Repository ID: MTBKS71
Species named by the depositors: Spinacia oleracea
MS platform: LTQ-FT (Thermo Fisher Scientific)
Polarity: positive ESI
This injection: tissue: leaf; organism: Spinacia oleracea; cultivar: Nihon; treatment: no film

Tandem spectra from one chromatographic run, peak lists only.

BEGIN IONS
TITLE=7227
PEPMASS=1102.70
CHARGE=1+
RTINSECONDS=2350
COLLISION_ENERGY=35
339.10 10
485.24 24
486.22 23
607.27 11
608.15 13
647.24 28
648.27 26
665.27 93
666.25 100
892.21 10
1043.65 12
1044.45 20
1083.88 11
1084.50 35
END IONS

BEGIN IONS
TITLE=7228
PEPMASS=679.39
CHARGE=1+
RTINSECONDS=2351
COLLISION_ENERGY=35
431.27 39
465.69 39
475.28 37
520.29 87
601.55 87
615.41 83
616.56 35
646.14 29
647.16 29
651.56 28
661.45 30
662.41 50
663.15 29
665.75 100
END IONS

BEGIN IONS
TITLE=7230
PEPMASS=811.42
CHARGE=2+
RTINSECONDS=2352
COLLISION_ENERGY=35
666.09 33
679.78 50
680.47 64
722.63 24
727.67 9
736.24 63
737.01 100
788.08 20
1065.31 13
1066.33 10
1164.45 29
1165.42 27
1221.50 12
1222.55 15
END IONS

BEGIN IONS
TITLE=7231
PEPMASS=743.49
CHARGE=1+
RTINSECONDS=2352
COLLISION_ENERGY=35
315.19 10
317.29 19
335.20 9
571.43 100
589.67 6
607.27 48
608.35 16
609.21 7
655.96 52
680.51 9
681.27 6
684.18 19
693.57 67
725.07 23
END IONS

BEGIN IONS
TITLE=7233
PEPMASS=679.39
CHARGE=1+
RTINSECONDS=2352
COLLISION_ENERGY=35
351.76 18
396.21 67
424.37 50
549.28 19
567.24 14
617.80 13
620.28 39
645.25 16
652.41 63
656.85 16
661.33 42
662.25 100
END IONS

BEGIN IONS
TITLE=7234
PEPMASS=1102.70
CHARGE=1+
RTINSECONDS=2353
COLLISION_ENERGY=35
339.11 8
485.30 21
486.17 21
504.29 6
607.29 9
608.34 8
647.23 19
648.28 24
665.21 72
666.29 100
892.38 10
893.26 7
1044.44 28
1084.57 32
END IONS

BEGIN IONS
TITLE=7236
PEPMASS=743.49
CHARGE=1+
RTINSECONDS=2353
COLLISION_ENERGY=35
311.35 6
317.21 5
335.25 6
511.38 8
571.42 100
607.35 30
608.31 6
656.04 49
688.28 8
693.26 14
693.91 12
723.92 8
725.56 11
728.05 5
END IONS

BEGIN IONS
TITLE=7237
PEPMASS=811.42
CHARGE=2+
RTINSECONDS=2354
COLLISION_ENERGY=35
666.04 22
679.76 33
680.44 40
722.27 8
722.98 15
736.57 100
737.47 18
788.08 15
793.08 7
1065.50 11
1164.46 18
1165.42 15
1221.48 12
1222.50 7
END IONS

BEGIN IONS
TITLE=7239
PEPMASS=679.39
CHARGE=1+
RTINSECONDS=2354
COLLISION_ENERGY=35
223.25 27
255.33 61
263.09 34
312.96 46
350.11 42
361.00 28
379.32 100
448.35 64
471.27 44
495.11 28
538.20 30
545.35 34
637.56 46
661.37 25
END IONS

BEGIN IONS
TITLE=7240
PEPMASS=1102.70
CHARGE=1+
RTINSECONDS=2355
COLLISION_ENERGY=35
339.11 9
485.41 18
486.26 17
607.40 8
608.33 8
647.16 18
648.24 27
665.22 59
666.21 100
892.22 9
893.26 7
1044.50 23
1084.02 7
1084.64 27
END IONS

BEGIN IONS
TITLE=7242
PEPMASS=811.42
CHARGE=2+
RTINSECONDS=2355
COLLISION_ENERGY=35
666.10 24
680.02 74
680.93 16
722.59 19
736.56 100
737.39 22
788.46 12
793.17 8
1065.34 9
1066.44 7
1164.41 19
1165.42 13
1221.52 11
1222.53 8
END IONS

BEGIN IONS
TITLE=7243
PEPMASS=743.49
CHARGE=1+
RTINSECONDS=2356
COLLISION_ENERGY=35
335.17 8
391.46 4
571.35 100
607.27 22
608.32 8
609.37 7
611.41 4
646.44 15
647.29 5
655.98 29
680.33 4
693.44 17
694.14 19
728.59 4
END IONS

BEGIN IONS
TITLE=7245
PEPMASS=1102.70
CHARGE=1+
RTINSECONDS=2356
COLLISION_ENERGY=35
339.25 7
485.25 17
486.15 25
487.25 9
607.35 8
608.38 11
647.24 23
648.24 26
665.17 77
666.27 100
892.29 14
1044.34 24
1083.48 5
1084.49 35
END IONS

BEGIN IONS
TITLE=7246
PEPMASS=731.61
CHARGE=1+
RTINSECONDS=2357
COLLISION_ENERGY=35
471.20 2
519.32 4
589.48 4
590.26 25
590.90 3
606.51 3
654.33 9
713.47 100
END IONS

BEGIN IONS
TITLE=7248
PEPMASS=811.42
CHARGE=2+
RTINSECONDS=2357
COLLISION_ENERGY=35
666.05 25
680.07 66
680.94 16
722.66 21
736.64 100
737.45 23
788.15 17
789.01 6
793.01 8
1065.35 10
1164.45 20
1165.48 14
1221.47 10
1222.52 11
END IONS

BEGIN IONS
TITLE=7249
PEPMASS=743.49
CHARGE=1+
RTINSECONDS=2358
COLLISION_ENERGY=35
315.32 7
447.73 4
448.42 4
571.47 100
607.08 17
608.16 12
646.56 12
655.99 31
656.95 4
693.09 15
693.79 27
722.85 4
725.25 12
727.73 4
END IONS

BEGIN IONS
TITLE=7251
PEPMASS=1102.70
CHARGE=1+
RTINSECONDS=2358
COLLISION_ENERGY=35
339.13 8
485.31 19
486.18 25
607.09 12
608.23 9
647.22 23
648.24 22
665.18 81
666.28 100
892.32 10
1043.79 13
1044.52 17
1083.59 8
1084.57 34
END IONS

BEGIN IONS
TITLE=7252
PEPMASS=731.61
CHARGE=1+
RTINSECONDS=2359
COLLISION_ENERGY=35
457.18 2
572.49 3
590.44 18
606.62 4
643.42 2
654.27 9
713.31 100
END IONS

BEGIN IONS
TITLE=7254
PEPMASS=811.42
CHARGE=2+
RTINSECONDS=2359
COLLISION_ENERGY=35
666.10 21
679.99 65
681.02 14
722.62 19
736.53 100
737.44 15
787.77 10
788.55 11
793.05 9
1065.38 9
1164.42 20
1165.45 17
1221.41 9
1222.50 9
END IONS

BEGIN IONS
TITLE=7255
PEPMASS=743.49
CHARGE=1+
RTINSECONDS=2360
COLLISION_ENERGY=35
311.23 4
317.09 5
335.40 4
571.43 100
607.16 21
608.31 9
609.19 6
646.37 11
655.67 32
656.72 8
684.53 5
687.46 6
693.22 21
693.84 35
END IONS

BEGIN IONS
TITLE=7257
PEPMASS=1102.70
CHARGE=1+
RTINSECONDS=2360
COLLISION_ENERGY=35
485.25 14
486.24 20
487.36 9
607.37 11
608.34 10
647.26 21
648.27 29
665.27 68
666.34 100
892.40 10
893.41 9
1043.64 7
1044.50 26
1084.50 35
END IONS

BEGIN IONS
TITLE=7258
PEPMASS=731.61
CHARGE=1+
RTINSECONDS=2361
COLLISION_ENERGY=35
237.09 2
345.46 2
391.45 5
396.26 4
548.49 5
589.25 7
590.43 25
606.26 6
606.93 4
608.50 3
654.27 16
710.93 3
712.85 22
713.50 100
END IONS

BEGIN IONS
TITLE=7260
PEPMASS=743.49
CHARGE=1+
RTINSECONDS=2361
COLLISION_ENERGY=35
311.27 5
317.44 6
320.21 5
571.44 100
589.49 5
607.24 32
609.23 4
646.79 5
655.79 17
657.82 6
679.88 6
684.17 20
693.48 44
694.41 5
END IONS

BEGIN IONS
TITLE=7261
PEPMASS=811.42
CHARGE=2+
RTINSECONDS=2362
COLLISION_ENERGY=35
665.74 14
666.47 26
680.04 98
680.95 23
722.65 30
736.34 70
736.95 100
788.14 25
793.08 10
1065.39 12
1164.44 27
1165.44 24
1221.52 16
1222.50 12
END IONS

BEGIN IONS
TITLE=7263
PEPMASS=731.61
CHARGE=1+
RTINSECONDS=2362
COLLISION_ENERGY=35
377.08 3
530.58 4
589.43 15
590.34 26
606.50 4
633.62 3
654.50 5
712.79 5
713.44 100
END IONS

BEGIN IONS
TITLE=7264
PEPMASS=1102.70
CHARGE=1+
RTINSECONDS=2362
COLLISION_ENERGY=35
339.20 13
485.30 24
486.27 23
607.23 12
608.25 10
647.24 28
648.31 26
665.18 100
666.17 98
893.21 10
971.28 8
1044.40 23
1083.55 15
1084.51 37
END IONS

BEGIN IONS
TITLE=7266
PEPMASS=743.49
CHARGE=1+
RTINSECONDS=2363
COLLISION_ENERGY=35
317.07 9
335.26 15
571.37 100
607.26 32
608.19 15
655.68 24
656.50 9
665.79 7
680.22 9
681.23 7
684.10 18
693.54 46
722.42 9
725.22 18
END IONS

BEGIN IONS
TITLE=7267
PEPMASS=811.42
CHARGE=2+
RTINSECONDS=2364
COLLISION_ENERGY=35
666.07 30
680.02 87
680.92 20
722.64 20
736.27 60
736.93 100
788.12 23
793.15 8
1065.39 11
1066.44 11
1164.41 25
1165.46 21
1221.45 11
1222.47 13
END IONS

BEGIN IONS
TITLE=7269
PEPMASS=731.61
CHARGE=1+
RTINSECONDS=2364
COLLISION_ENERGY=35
453.12 4
530.63 4
548.72 6
589.37 13
590.25 17
597.91 2
606.48 4
610.55 5
620.61 7
654.56 7
713.30 100
END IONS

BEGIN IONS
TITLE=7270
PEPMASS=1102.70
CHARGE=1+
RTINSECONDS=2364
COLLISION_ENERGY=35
339.18 9
485.36 19
486.26 19
607.25 7
608.28 6
647.26 19
648.25 26
665.19 74
666.18 100
892.46 8
893.16 6
1044.43 23
1083.74 13
1084.58 28
END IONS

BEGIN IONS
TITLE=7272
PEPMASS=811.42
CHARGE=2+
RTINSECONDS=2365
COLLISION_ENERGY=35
665.76 7
666.41 21
680.11 65
680.96 15
722.38 9
723.11 15
736.55 100
737.43 26
788.23 17
1065.31 7
1164.45 14
1165.48 18
1221.41 8
1222.53 10
END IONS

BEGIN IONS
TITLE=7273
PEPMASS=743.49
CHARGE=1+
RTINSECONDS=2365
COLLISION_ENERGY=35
311.28 10
335.37 13
571.43 100
589.37 7
607.24 48
608.33 19
655.97 29
657.84 7
666.61 11
693.55 50
694.24 12
725.35 20
727.80 25
728.46 7
END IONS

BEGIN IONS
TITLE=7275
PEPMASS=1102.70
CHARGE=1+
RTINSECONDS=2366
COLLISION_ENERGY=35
485.35 14
486.23 26
504.22 7
607.18 8
608.21 6
647.29 23
648.22 22
665.23 84
666.19 100
892.33 11
1043.61 7
1044.46 21
1083.78 9
1084.57 33
END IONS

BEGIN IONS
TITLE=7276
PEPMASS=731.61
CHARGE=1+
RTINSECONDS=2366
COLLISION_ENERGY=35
363.27 2
453.15 2
530.63 2
548.60 5
569.15 3
589.33 10
590.44 8
606.73 5
653.92 3
654.69 5
713.44 100
END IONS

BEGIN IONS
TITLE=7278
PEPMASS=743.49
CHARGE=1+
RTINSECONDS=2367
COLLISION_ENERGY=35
311.32 15
317.13 8
335.35 8
571.45 100
607.16 33
608.40 8
609.61 9
646.44 11
655.82 42
656.86 7
680.31 11
684.59 10
693.74 44
725.26 9
END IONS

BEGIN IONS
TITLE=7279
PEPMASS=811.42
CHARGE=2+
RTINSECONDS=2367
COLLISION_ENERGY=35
666.04 17
680.08 66
680.95 10
722.62 19
736.57 100
737.37 23
788.08 14
1065.40 8
1066.38 8
1164.44 18
1165.38 15
1166.32 5
1221.43 8
1222.40 11
END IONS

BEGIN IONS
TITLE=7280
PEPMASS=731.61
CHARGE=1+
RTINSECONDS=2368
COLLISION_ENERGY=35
530.55 3
589.45 10
590.37 16
606.53 4
633.58 3
645.67 2
654.27 10
713.42 100
END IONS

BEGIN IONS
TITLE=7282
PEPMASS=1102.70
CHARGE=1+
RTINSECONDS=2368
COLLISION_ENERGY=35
485.27 24
486.24 18
504.27 7
607.24 12
608.32 12
647.26 31
648.24 27
665.23 100
666.34 90
892.39 10
971.32 8
1044.35 22
1083.34 7
1084.45 38
END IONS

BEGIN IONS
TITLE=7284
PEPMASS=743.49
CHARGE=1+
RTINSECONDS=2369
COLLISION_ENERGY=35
317.05 6
448.24 3
530.28 5
571.42 100
607.17 50
608.32 9
609.48 5
646.30 9
655.75 23
680.00 4
680.97 5
693.64 31
694.40 8
725.04 13
END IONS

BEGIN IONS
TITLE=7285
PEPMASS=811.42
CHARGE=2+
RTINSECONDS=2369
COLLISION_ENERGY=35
665.76 12
666.43 18
679.70 31
680.34 36
680.98 12
722.63 17
736.54 100
737.50 23
788.06 16
1065.47 9
1164.49 20
1165.46 16
1221.46 10
1222.45 10
END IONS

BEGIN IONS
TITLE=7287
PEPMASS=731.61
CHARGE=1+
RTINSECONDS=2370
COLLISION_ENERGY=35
530.55 5
548.61 4
589.36 7
590.26 21
590.93 6
606.87 4
654.32 14
713.46 100
END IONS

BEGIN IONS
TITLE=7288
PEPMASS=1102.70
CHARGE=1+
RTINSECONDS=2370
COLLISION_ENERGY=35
339.04 9
485.34 20
486.26 18
607.24 13
608.40 11
647.15 24
648.32 26
665.18 87
666.19 100
892.34 12
971.42 8
1044.21 35
1083.51 7
1084.55 38
END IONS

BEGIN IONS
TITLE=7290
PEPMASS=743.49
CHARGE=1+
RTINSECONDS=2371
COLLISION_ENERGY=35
229.15 5
571.35 100
607.31 19
608.27 7
615.72 5
626.32 8
647.31 12
656.01 27
680.00 6
684.40 9
686.19 5
693.36 49
725.27 8
727.90 9
END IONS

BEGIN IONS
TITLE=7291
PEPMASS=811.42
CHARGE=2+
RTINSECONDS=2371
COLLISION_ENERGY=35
665.67 10
666.48 19
680.06 73
680.82 13
722.61 15
736.60 100
737.47 19
788.66 12
793.00 8
1065.33 11
1164.41 19
1165.41 18
1221.52 9
1222.48 9
END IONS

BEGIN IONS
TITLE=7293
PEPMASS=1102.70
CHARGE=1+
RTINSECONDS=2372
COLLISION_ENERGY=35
339.15 8
485.31 18
486.21 24
504.19 8
607.24 12
608.41 9
647.24 31
648.30 24
665.22 100
666.22 99
892.39 9
1044.47 20
1083.64 13
1084.62 43
END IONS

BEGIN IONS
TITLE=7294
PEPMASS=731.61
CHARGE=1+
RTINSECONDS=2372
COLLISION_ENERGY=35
341.10 3
470.64 3
490.16 3
529.13 3
548.49 4
573.33 4
589.19 20
590.26 28
606.50 7
633.38 4
654.38 19
664.83 3
713.30 100
713.96 4
END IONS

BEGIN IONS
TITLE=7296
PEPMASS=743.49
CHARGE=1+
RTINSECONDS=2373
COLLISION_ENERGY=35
335.29 5
571.34 100
606.26 3
607.26 15
608.36 8
609.33 6
641.53 4
646.69 4
656.06 18
684.25 21
693.48 48
724.97 8
726.90 4
727.75 5
END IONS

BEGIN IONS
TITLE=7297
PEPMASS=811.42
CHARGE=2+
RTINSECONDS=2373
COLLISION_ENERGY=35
666.04 22
680.04 64
680.93 13
722.31 9
723.04 14
736.55 100
737.45 13
788.00 17
793.16 7
1065.40 8
1164.41 18
1165.44 13
1221.48 10
1222.48 8
END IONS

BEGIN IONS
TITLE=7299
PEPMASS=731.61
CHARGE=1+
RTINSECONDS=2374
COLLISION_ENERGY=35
548.46 2
589.28 11
590.43 25
606.43 5
619.44 3
654.16 19
656.85 6
693.12 3
713.43 100
END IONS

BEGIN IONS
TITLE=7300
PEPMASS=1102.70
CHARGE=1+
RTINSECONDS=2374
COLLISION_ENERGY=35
339.08 8
485.37 19
486.26 22
504.16 8
607.17 13
608.20 12
647.28 21
648.29 25
665.20 83
666.21 100
892.54 9
1044.41 31
1083.82 9
1084.57 36
END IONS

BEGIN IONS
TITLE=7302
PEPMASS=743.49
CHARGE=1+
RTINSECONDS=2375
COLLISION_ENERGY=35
317.15 17
335.13 12
396.11 6
558.72 8
571.43 100
589.39 6
607.25 31
608.23 12
655.87 40
693.37 44
694.04 58
707.14 6
720.47 9
725.11 14
END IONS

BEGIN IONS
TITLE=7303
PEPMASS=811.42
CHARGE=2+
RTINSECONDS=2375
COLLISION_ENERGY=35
666.09 22
679.77 35
680.42 51
722.66 21
736.55 100
737.39 21
788.07 14
793.48 7
1065.39 8
1066.41 6
1164.46 17
1165.50 18
1221.45 9
1222.41 12
END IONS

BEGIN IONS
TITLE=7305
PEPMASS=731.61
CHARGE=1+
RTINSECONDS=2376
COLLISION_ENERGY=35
335.53 3
359.19 4
544.74 4
559.61 3
588.31 5
589.49 23
590.53 27
606.67 8
654.58 10
662.98 3
696.34 5
713.36 100
723.51 2
END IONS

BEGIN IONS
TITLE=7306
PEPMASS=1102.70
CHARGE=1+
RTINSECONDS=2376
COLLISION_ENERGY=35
485.23 22
486.24 23
487.31 8
504.22 7
607.27 7
608.18 13
647.30 23
648.35 28
665.19 66
666.30 100
892.03 7
892.84 6
1044.28 23
1084.47 40
END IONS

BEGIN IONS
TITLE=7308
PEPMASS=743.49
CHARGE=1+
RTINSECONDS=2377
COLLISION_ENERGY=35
311.36 7
489.30 6
571.34 100
605.46 6
606.36 5
607.34 27
608.27 7
655.86 16
684.83 11
693.50 26
699.19 7
725.29 5
728.05 10
731.08 6
END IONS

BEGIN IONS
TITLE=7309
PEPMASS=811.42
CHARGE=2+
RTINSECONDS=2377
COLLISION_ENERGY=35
666.08 21
680.01 61
680.91 14
722.94 16
736.61 100
737.44 16
788.14 11
793.05 7
1065.37 7
1066.47 7
1164.40 16
1165.45 15
1221.44 7
1222.44 11
END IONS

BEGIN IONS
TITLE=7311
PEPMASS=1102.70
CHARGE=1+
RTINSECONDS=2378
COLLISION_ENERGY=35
339.10 8
485.19 22
486.19 24
607.26 12
647.19 26
648.31 24
665.22 100
666.29 92
892.26 11
893.27 9
1043.57 9
1044.44 24
1083.42 11
1084.45 32
END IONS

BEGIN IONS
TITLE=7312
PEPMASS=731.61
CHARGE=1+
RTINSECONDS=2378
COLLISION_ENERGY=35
530.50 3
589.56 7
590.39 19
606.62 3
614.47 2
633.21 5
654.28 10
713.44 100
END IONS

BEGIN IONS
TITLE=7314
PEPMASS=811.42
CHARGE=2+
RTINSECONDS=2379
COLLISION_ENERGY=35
666.09 32
679.70 50
680.44 70
722.55 26
736.23 72
736.94 100
788.05 27
793.12 11
1065.32 13
1066.36 10
1164.45 30
1165.46 24
1221.42 15
1222.52 11
END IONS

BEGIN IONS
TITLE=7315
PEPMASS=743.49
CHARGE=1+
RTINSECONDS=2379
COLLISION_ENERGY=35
311.32 15
317.32 9
570.87 20
571.50 100
606.35 8
607.22 46
608.28 10
655.92 33
679.54 18
684.18 8
687.55 7
693.33 29
694.30 13
725.34 9
END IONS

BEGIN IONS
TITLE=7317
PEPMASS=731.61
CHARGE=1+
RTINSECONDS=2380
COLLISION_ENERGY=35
548.31 3
589.03 3
590.40 15
654.37 3
695.09 3
713.40 100
END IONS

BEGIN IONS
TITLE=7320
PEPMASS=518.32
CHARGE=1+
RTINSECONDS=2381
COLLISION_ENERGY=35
184.06 36
500.26 100
END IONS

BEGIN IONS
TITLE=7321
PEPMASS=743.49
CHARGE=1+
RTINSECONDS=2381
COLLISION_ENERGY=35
311.25 5
317.34 4
335.52 6
571.40 100
607.37 19
647.09 13
651.02 5
656.73 14
660.15 5
684.45 8
693.59 25
694.30 18
712.06 11
728.24 25
END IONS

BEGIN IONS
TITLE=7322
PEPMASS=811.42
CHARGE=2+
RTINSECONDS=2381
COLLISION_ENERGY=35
665.71 8
666.50 16
680.02 60
680.93 13
722.30 10
723.00 13
736.53 100
737.41 21
788.08 14
793.10 9
1065.29 8
1164.47 19
1165.47 15
1221.44 10
END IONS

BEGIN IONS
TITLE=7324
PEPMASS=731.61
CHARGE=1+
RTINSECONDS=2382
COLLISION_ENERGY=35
360.33 2
588.61 2
589.35 9
590.24 14
606.44 5
654.31 4
713.33 100
END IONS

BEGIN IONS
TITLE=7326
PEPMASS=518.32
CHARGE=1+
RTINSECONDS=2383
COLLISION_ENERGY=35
184.14 39
500.26 100
END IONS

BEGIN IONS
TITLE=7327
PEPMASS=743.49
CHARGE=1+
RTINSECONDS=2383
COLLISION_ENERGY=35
317.15 5
421.12 6
497.57 5
571.46 100
607.21 29
646.30 19
646.99 5
655.74 50
679.95 6
693.38 43
694.03 13
694.74 6
725.26 11
728.05 5
END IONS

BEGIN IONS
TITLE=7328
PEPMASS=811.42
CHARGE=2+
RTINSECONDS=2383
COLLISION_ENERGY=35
666.03 23
680.02 67
680.95 9
722.37 10
723.12 12
736.55 100
737.40 23
787.78 11
788.50 11
1065.33 10
1164.43 19
1165.46 18
1221.50 10
1222.48 9
END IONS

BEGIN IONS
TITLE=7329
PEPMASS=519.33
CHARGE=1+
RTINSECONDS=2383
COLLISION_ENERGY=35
184.15 45
185.21 7
500.36 39
501.30 100
END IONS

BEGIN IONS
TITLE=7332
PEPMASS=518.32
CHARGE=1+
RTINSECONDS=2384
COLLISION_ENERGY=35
184.12 36
500.37 100
END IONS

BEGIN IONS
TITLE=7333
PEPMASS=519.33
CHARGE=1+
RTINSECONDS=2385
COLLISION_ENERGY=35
184.12 52
185.13 8
500.31 52
501.30 100
END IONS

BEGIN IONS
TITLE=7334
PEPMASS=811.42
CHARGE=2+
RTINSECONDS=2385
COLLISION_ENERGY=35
665.72 9
666.43 14
680.06 61
681.01 11
723.03 11
736.53 100
737.41 18
788.03 14
793.13 8
1065.32 10
1164.41 18
1165.43 15
1221.47 10
1222.44 8
END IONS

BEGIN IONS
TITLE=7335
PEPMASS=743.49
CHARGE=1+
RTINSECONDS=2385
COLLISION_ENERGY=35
311.29 9
317.28 9
489.23 6
571.47 100
607.28 34
646.51 13
655.70 54
663.10 5
666.62 6
680.09 8
684.24 13
693.26 28
693.86 9
725.24 8
END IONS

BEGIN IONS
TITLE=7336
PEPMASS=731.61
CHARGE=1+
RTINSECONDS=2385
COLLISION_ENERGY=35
227.13 2
530.50 3
548.50 3
557.22 4
589.30 25
590.39 36
606.54 4
654.32 6
710.23 3
713.39 100
END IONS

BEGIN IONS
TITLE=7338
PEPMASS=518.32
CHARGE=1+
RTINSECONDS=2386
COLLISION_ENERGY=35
184.08 35
500.30 100
END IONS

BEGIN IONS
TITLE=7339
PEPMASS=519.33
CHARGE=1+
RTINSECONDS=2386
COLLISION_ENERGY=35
184.19 45
185.10 8
500.30 38
501.32 100
END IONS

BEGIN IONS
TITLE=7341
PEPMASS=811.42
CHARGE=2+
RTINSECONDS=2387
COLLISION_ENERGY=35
666.08 27
680.05 73
680.90 14
722.33 9
722.99 14
736.58 100
737.40 22
788.12 17
1065.35 9
1066.38 7
1164.42 21
1165.42 16
1221.47 8
1222.48 11
END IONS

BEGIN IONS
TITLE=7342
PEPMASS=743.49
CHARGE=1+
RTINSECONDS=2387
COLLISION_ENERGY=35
315.28 7
317.34 5
414.78 6
534.27 6
570.88 9
571.50 100
607.19 18
608.18 11
647.20 10
655.78 12
679.89 4
687.78 19
692.92 11
693.79 26
END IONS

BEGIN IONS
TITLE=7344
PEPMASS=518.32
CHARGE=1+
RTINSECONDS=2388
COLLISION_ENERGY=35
184.13 37
500.37 100
END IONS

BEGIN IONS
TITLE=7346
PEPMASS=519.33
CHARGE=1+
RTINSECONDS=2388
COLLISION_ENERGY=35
184.06 34
185.13 9
500.33 22
501.32 100
END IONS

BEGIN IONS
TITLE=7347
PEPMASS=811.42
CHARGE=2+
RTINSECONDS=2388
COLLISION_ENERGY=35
666.13 24
679.84 41
680.49 40
722.61 23
727.66 7
736.52 100
737.38 18
788.07 15
793.20 5
1065.45 11
1164.40 19
1165.40 13
1221.48 12
1222.53 9
END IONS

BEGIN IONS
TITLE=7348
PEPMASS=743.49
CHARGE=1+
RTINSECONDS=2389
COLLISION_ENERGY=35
311.08 7
335.40 6
571.44 100
607.15 19
608.31 9
610.27 7
646.48 18
655.86 16
665.08 4
679.72 8
680.39 6
684.09 5
693.42 39
725.20 8
END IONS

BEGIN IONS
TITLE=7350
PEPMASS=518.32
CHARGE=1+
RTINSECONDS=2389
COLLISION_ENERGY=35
184.20 38
500.25 100
END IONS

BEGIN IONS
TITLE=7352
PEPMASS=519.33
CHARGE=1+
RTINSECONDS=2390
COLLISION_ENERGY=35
184.09 41
185.09 7
500.31 39
501.30 100
END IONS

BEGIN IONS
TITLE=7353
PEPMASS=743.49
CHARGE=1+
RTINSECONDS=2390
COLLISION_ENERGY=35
317.42 9
335.34 13
571.26 100
607.25 28
608.30 9
646.11 12
647.38 6
655.99 26
684.22 12
687.27 8
693.67 32
694.39 7
725.22 11
729.21 7
END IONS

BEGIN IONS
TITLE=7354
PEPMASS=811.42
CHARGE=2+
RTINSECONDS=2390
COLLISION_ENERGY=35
665.73 9
666.38 15
680.09 78
680.95 14
722.60 20
736.55 100
737.40 23
788.48 14
794.02 8
1065.34 9
1164.44 19
1165.53 17
1221.45 10
1222.44 10
END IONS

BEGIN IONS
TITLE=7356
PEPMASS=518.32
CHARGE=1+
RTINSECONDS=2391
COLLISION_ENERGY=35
184.13 32
500.23 100
END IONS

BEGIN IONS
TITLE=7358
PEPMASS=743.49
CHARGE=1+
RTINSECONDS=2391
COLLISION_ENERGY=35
311.28 12
317.52 6
571.33 100
589.66 10
606.17 5
607.25 33
609.19 7
645.43 6
646.51 11
656.63 12
685.07 6
693.54 33
725.09 18
731.11 6
END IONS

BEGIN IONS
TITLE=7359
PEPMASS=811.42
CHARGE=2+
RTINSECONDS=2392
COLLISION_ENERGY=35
666.08 20
680.03 65
680.94 14
722.32 9
723.00 13
736.62 100
737.42 19
788.12 11
793.43 9
1066.29 7
1164.45 19
1165.44 16
1221.47 8
1222.50 9
END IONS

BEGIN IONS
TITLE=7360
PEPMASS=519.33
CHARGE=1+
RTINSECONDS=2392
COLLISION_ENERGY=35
184.11 45
185.18 9
500.32 34
501.32 100
END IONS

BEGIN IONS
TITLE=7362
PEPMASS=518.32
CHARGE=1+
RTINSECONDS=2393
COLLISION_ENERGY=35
184.18 37
500.32 100
END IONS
